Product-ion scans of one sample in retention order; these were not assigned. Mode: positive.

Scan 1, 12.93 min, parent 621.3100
m_z <- c(377.1354, 509.2249, 565.2634, 565.9898, 591.3165)
abundance <- c(3, 12, 100, 2, 4)

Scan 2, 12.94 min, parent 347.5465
m_z <- c(123.1518, 263.1333, 287.2059, 289.2473, 291.1126, 292.1881, 312.2316, 329.2007, 330.2554, 331.2850)
abundance <- c(9, 13, 14, 17, 100, 11, 9, 60, 30, 11)

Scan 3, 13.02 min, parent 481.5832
m_z <- c(120.0813, 121.0873, 163.0759, 181.1087, 182.1123)
abundance <- c(10, 74, 3, 100, 3)

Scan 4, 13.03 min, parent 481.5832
m_z <- c(120.1129, 121.1006, 181.1044, 182.1271, 448.7219)
abundance <- c(4, 26, 100, 2, 19)

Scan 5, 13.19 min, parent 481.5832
m_z <- c(120.0811, 121.0873, 163.0758, 181.1086, 182.1123)
abundance <- c(10, 84, 3, 100, 3)

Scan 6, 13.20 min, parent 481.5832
m_z <- c(121.0572, 181.1096, 393.2501, 420.8543, 423.0750, 445.4085, 448.8874, 463.3251, 464.4561, 465.4771)
abundance <- c(25, 100, 5, 11, 15, 5, 9, 34, 14, 18)

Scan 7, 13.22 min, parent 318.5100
m_z <- c(99.0835, 108.1346, 157.0620, 169.1646, 187.2140, 191.2064, 258.0031, 283.2112, 300.3477, 301.1582)
abundance <- c(16, 11, 36, 11, 11, 11, 17, 11, 32, 100)

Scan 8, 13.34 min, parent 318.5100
m_z <- c(97.0748, 99.0470, 109.1055, 127.1458, 157.0898, 191.2059, 207.2021, 263.1124, 300.1371, 301.1281)
abundance <- c(19, 26, 15, 14, 54, 18, 23, 35, 15, 100)

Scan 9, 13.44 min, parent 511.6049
m_z <- c(267.2422, 311.1993, 381.1337, 423.2482, 451.2030, 452.0530, 453.1872, 467.1798, 493.2281, 494.3601)
abundance <- c(20, 21, 32, 26, 92, 21, 72, 17, 100, 59)

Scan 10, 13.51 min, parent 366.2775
m_z <- c(85.0600, 89.0286, 121.0114, 211.1679, 229.2352, 348.1313)
abundance <- c(2, 4, 100, 29, 14, 5)

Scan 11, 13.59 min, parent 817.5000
m_z <- c(264.9360, 283.0020, 535.5016, 547.2485, 557.4816, 575.4976, 799.5004)
abundance <- c(2, 100, 30, 3, 28, 5, 2)

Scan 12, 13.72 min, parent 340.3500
m_z <- c(150.1262, 199.2451, 241.3045, 255.3102, 269.2719, 303.3067, 304.3459, 305.3385, 322.3530, 323.3481)
abundance <- c(3, 3, 4, 4, 4, 3, 33, 49, 54, 100)

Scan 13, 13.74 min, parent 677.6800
m_z <- c(304.3629, 321.3187, 322.3502, 338.3659, 339.3275, 340.3318)
abundance <- c(2, 2, 2, 53, 100, 50)

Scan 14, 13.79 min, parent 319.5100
m_z <- c(109.1146, 122.9789, 191.0288, 219.2399, 261.1768, 273.2303, 283.2854, 301.1909, 302.2151, 303.2744)
abundance <- c(15, 10, 15, 14, 23, 11, 13, 100, 34, 17)

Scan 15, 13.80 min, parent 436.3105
m_z <- c(98.9755, 376.2899, 394.3005, 436.3115)
abundance <- c(4, 100, 18, 87)

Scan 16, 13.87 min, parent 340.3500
m_z <- c(227.2121, 256.3193, 269.2073, 303.3419, 304.3178, 305.3102, 323.3491)
abundance <- c(3, 2, 2, 3, 14, 47, 100)

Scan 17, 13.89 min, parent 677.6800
m_z <- c(322.3687, 338.3153, 339.3161, 340.3180, 592.3396, 617.3334, 619.4181, 659.4380, 660.3526, 661.5231)
abundance <- c(3, 53, 100, 59, 2, 3, 4, 4, 4, 10)

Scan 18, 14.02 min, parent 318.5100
m_z <- c(99.1084, 157.1859, 169.1866, 258.1277, 259.9650, 263.0242, 276.2404, 283.1380, 300.1724, 301.1442)
abundance <- c(19, 31, 10, 7, 10, 6, 11, 8, 17, 100)

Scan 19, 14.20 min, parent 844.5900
m_z <- c(408.1470, 468.2034, 626.2563, 644.1131, 714.6724, 784.4080, 786.9156, 788.4250, 826.2830, 836.1603)
abundance <- c(22, 26, 46, 35, 25, 31, 40, 100, 45, 36)

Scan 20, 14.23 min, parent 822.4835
m_z <- c(300.1788, 386.1842, 518.3459, 548.2583, 604.3170, 762.1067, 763.8259, 766.5540, 804.5544, 805.6036)
abundance <- c(5, 9, 6, 5, 100, 3, 2, 75, 3, 3)

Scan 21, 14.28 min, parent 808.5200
m_z <- c(152.0072, 219.1750, 241.1570, 370.1750, 371.1781, 372.1808, 588.3432, 589.3458, 590.3487, 808.5163)
abundance <- c(8, 4, 4, 15, 14, 5, 3, 11, 9, 100)

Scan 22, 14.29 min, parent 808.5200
m_z <- c(241.1387, 242.0994, 370.1638, 371.1859, 372.1786, 588.4218, 589.3807, 590.3517)
abundance <- c(8, 5, 41, 42, 12, 32, 100, 71)

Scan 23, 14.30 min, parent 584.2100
m_z <- c(237.0801, 238.0806, 239.0767, 311.0992, 312.0999, 313.0965)
abundance <- c(100, 32, 50, 5, 3, 6)

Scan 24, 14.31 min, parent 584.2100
m_z <- c(237.0695, 238.0854, 239.0516, 373.1020, 535.0554)
abundance <- c(16, 6, 12, 4, 100)

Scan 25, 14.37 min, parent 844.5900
m_z <- c(299.8178, 408.3288, 626.3134, 627.2358, 781.1991, 786.6481, 787.3022, 825.8311, 826.7197, 827.7155)
abundance <- c(22, 100, 29, 28, 28, 61, 62, 53, 98, 42)

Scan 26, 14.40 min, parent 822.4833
m_z <- c(370.2130, 386.1683, 518.3600, 604.3265, 759.3147, 762.2669, 766.4613, 794.5448, 804.6811, 805.7639)
abundance <- c(4, 12, 4, 100, 5, 5, 30, 8, 3, 5)

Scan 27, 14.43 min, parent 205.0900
m_z <- c(112.0571, 135.1173, 145.1027, 147.0029, 149.1332, 155.8346, 159.1172, 163.1125, 177.0931, 205.0872)
abundance <- c(8, 7, 8, 12, 9, 7, 14, 12, 7, 100)

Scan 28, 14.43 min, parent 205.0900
m_z <- c(107.1056, 114.9409, 144.1827, 145.1597, 147.0420, 148.9812, 163.1906, 175.0557, 177.1752, 187.1537)
abundance <- c(3, 3, 4, 24, 7, 100, 13, 9, 19, 50)

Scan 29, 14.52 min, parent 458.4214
m_z <- c(156.1324, 174.1458, 325.2950, 325.9879, 440.3777, 441.2563)
abundance <- c(8, 64, 100, 3, 12, 5)

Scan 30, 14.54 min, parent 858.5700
m_z <- c(721.7662, 740.3746, 773.4910, 776.8706, 797.1316, 798.6355, 800.7363, 840.4197, 841.3180, 845.0559)
abundance <- c(59, 48, 96, 70, 54, 100, 70, 97, 93, 91)

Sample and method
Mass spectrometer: LTQ Velos ETD
Sample: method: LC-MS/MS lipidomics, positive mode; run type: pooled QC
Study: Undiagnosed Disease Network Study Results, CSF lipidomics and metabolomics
